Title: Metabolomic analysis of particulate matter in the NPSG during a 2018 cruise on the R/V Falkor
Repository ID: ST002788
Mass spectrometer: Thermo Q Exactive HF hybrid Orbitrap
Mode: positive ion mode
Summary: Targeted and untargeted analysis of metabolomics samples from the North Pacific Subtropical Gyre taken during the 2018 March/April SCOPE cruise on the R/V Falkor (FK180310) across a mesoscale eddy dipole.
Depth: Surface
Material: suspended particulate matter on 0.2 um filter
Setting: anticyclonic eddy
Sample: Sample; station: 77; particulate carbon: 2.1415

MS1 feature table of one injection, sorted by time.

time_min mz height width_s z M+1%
7.79 124.038 7.2e4 76 - -
7.79 404.228 4.7e4 8 - -
7.79 158.027 4.3e4 13 - -
7.79 295.153 3.9e4 9 - -
7.80 110.072 1.4e5 111 - -
7.80 182.094 1.3e5 17 - -
7.80 161.063 1.3e5 18 - -
7.80 172.133 8.8e4 32 - -
7.80 102.022 6.7e4 70 - -
7.80 228.131 5.9e4 31 - -
7.80 275.149 5.4e4 32 - -
7.80 223.097 4.7e4 9 - -
7.80 180.045 4.1e4 6 - -
7.82 190.144 9.4e4 14 - -
7.82 253.180 5.8e4 42 - -
7.82 85.029 4.4e4 8 - -
7.82 117.103 4.4e4 17 - -
7.82 281.175 4.2e4 7 - -
7.82 161.133 4.1e4 11 - -
7.83 277.090 1.0e5 13 - -
7.83 207.102 5.2e4 21 - -
7.83 140.107 5.2e4 53 - -
7.83 93.041 4.9e4 97 - -
7.85 227.091 4.1e4 6 - -
7.85 184.097 3.9e4 7 - -
7.86 153.102 4.8e4 27 - -
7.88 273.170 5.2e4 22 - -
7.88 299.185 5.1e4 16 - -
7.88 173.117 4.9e4 20 - -
7.88 237.112 4.3e4 7 - -
7.88 88.040 4.2e4 6 - -
7.88 257.102 4.0e4 14 - -
7.89 223.977 2.3e5 373 - -
7.89 292.014 2.2e5 276 - -
7.89 283.283 6.5e4 107 - -
7.89 112.040 5.5e4 31 - -
7.89 295.190 4.2e4 21 - -
7.89 336.326 4.0e4 6 - -
7.89 313.143 3.9e4 9 - -
7.91 216.123 7.2e4 57 - -
